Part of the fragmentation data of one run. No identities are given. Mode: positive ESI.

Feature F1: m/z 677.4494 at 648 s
strong (>30%): 337.100 365.129 419.248 674.934 675.185 675.436 675.689 677.451
medium (5-30%): 226.947 338.101 366.133 420.249 606.496 607.508 628.753 629.095 629.419 674.438 674.496 675.562 675.936
weak (<5%): 175.129 546.487 674.381

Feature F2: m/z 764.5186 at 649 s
strong (>30%): 764.518
weak (<5%): 117.088 157.102 380.242 389.247 409.258 419.247 438.282 447.284 467.303 496.323 496.819 525.338 525.847 554.367 563.369 621.407 679.448 699.481 737.499 740.819 741.155 741.498 744.836 760.827 761.499

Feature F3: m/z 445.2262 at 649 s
strong (>30%): 443.327
medium (5-30%): 315.092 389.161 445.226
weak (<5%): 179.066 259.027 333.100 371.153 390.167

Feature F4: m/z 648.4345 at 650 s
strong (>30%): 337.099 648.435
medium (5-30%): 338.107 628.755 629.086 629.428 645.498
weak (<5%): 117.088 164.918 629.754 630.109 631.155 645.407 645.452 645.659 646.164 646.443 646.525

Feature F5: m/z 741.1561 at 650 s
strong (>30%): 741.157
medium (5-30%): 419.252 699.485 737.483 738.501 738.556 738.758 739.257 739.513
weak (<5%): 117.089 157.120 175.127 186.120 226.947 265.957 313.193 380.244 409.767 420.249 438.274 447.288 496.320 525.346 606.506 673.469 675.496 737.557 739.000

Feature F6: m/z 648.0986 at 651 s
strong (>30%): 648.100
medium (5-30%): 337.100 628.752 629.089
weak (<5%): 117.089 317.165 333.198 338.102 351.224 389.244 409.266 447.288 467.300 629.422 629.760 630.096 644.484 645.162 645.409 645.495 645.917 646.409 646.521

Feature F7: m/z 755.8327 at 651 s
strong (>30%): 755.834
medium (5-30%): 186.120 380.240 389.244 409.263 409.769 438.282 438.782 447.287 467.304 467.806 496.321 496.824 525.346 525.848 554.365
weak (<5%): 117.090 157.102 175.130 273.183 313.194 342.215 351.216 351.720 380.745 505.328 526.351 583.390 583.892 584.388 612.410 679.453 737.493 752.510 753.517 754.163

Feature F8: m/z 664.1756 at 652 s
strong (>30%): 664.177
medium (5-30%): 660.674 660.944 661.388 661.447 661.493 662.096 662.439 662.536 662.577
weak (<5%): 117.089 226.947 349.196 631.652 649.160 660.420 661.176 661.688 661.898

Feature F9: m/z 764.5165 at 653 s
strong (>30%): 764.517
weak (<5%): 380.243 409.260 438.284 467.303 496.323 525.344 554.363 679.449 737.496 740.825 741.159 741.498

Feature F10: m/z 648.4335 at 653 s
strong (>30%): 648.434
medium (5-30%): 337.099
weak (<5%): 338.103 409.261 438.282 447.287 628.754 629.088 629.422 629.758 645.490

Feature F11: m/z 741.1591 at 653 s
strong (>30%): 741.157
medium (5-30%): 738.999 739.502
weak (<5%): 157.102 175.131 606.500 673.478 699.483 711.700 720.801 721.142 721.473 722.464 722.708 722.964 723.224 724.731 737.472 737.573 737.799 738.126 738.501 738.753 739.251 739.557

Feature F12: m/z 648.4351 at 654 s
strong (>30%): 648.435
medium (5-30%): 337.100
weak (<5%): 338.103 409.263 447.283 563.369 628.755 629.087 629.427 645.492

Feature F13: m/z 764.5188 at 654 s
strong (>30%): 764.518
weak (<5%): 438.285 467.301 496.323 525.345 554.367 679.452 740.824 741.160 741.499

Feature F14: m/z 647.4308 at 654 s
strong (>30%): 337.100 647.429
medium (5-30%): 338.102 389.245 438.285 447.286 628.752 629.086 629.420 631.160 645.493
weak (<5%): 371.232 380.244 409.262 496.330 505.329 563.361 621.415 644.480

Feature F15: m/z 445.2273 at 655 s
strong (>30%): 443.328
medium (5-30%): 315.090 389.169 445.227
weak (<5%): 107.966 158.962 179.067 259.026 333.103 371.160 442.422

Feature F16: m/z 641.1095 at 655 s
strong (>30%): 638.087 638.418 638.754
medium (5-30%): 157.103 175.131 313.196 317.168 331.201 371.236 380.247 389.248 409.260 409.764 438.282 438.785 447.283 467.306 467.806 496.323 505.329 525.348 554.365 612.407 621.409 622.754 637.909 638.153 638.661 638.926 639.089 639.401 639.514
weak (<5%): 117.090 496.833 627.153 638.353

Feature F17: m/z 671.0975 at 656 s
strong (>30%): 648.101 648.436 648.771 649.104
medium (5-30%): 647.759 649.437 652.922
weak (<5%): 333.165 647.429 648.346 649.768 653.170 653.431 667.435 667.685 667.937 668.190 669.407 669.499

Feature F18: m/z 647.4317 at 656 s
strong (>30%): 337.100 647.429
medium (5-30%): 117.090 317.165 338.103 380.241 389.245 409.261 438.282 438.785 447.286 467.306 467.804 496.325 505.328 563.367 621.412 628.752 629.092 631.156 644.484 645.425 645.495

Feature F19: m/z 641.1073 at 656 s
strong (>30%): 638.086 638.420 638.756
medium (5-30%): 117.088 175.132 313.193 317.170 331.204 371.234 380.240 380.739 389.245 409.263 409.762 438.282 438.784 447.285 467.303 467.808 496.327 496.828 505.328 525.345 621.414 637.903 638.165 638.660 638.945 639.090 639.157 639.390 639.427 639.507
weak (<5%): 157.102 623.422

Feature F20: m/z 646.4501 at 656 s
strong (>30%): 317.167 337.100
medium (5-30%): 117.091 318.171 380.242 389.250 409.264 438.281 447.285 467.309 467.802 496.325 496.823 505.329 525.350 563.367 621.409 628.748 630.914 642.925 643.417 643.488 644.490

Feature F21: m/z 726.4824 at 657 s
strong (>30%): 726.485
medium (5-30%): 706.459 711.462 722.711 722.972 723.220 723.468 723.983 724.241 724.489 724.737
weak (<5%): 661.461 689.441 689.956 700.464 706.133 706.805 709.726 709.986 710.236 711.706 711.961 712.210 712.459 722.913 723.128 723.567 724.187 724.573

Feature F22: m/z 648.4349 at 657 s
strong (>30%): 648.435
weak (<5%): 337.100 338.104 447.285

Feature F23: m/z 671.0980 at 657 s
strong (>30%): 648.100 648.435 648.769
medium (5-30%): 649.105 649.438
weak (<5%): 226.948 647.435 647.756 649.771 653.166 653.422 667.685 667.932 668.187 668.440

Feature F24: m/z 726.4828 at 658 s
strong (>30%): 726.485
medium (5-30%): 711.462 711.714 711.958 722.716 722.965 723.216 723.476 723.988 724.242 724.490 724.745
weak (<5%): 648.107 648.427 648.777 661.472 689.698 700.472 706.133 706.470 706.796 709.748 709.983 712.215 712.463 722.465 723.119 723.585 723.712

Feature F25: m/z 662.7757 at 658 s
strong (>30%): 662.776
medium (5-30%): 389.244 447.287 505.326 563.372 621.407 642.417 659.511 659.670 659.922 660.172 660.437 660.521 660.678 660.949
weak (<5%): 438.283 638.414 642.665 648.093 648.435 661.180

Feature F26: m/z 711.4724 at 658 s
strong (>30%): 711.471
medium (5-30%): 365.131 366.133 708.471 709.478 709.729
weak (<5%): 117.089 399.209 401.225 648.104 648.438 662.470 678.696 691.451 691.793 692.124 707.482 707.970 708.211 708.929 709.131 709.190

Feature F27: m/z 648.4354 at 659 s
strong (>30%): 648.435
weak (<5%): 337.101

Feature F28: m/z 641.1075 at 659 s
strong (>30%): 380.242 389.247 409.263 438.285 467.305 496.325 638.088 638.420 638.754
medium (5-30%): 117.089 175.130 313.197 317.168 331.203 342.215 351.222 371.236 380.746 409.763 429.278 438.784 447.289 467.807 487.321 496.825 505.327 525.344 525.848 554.367 563.373 621.411 638.162 638.666 638.924 639.088 639.409

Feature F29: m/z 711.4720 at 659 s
strong (>30%): 711.472
medium (5-30%): 365.130 366.135 691.460 691.795 708.487 709.481 709.731
weak (<5%): 226.951 399.210 401.223 402.220 648.097 648.441 648.772 678.936 707.485 707.711 707.951 708.201 708.949 709.173 709.565

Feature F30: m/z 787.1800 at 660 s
strong (>30%): 764.185 764.520 764.856 765.189
medium (5-30%): 765.519 783.529 783.866 784.185 784.517 784.845 785.185 785.536
weak (<5%): 765.852

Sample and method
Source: Homo sapiens
Instrument: impact
Material: Urine
Method: C18 RP-UHPLC, positive mode, Bruker Maxis Impact
Dataset: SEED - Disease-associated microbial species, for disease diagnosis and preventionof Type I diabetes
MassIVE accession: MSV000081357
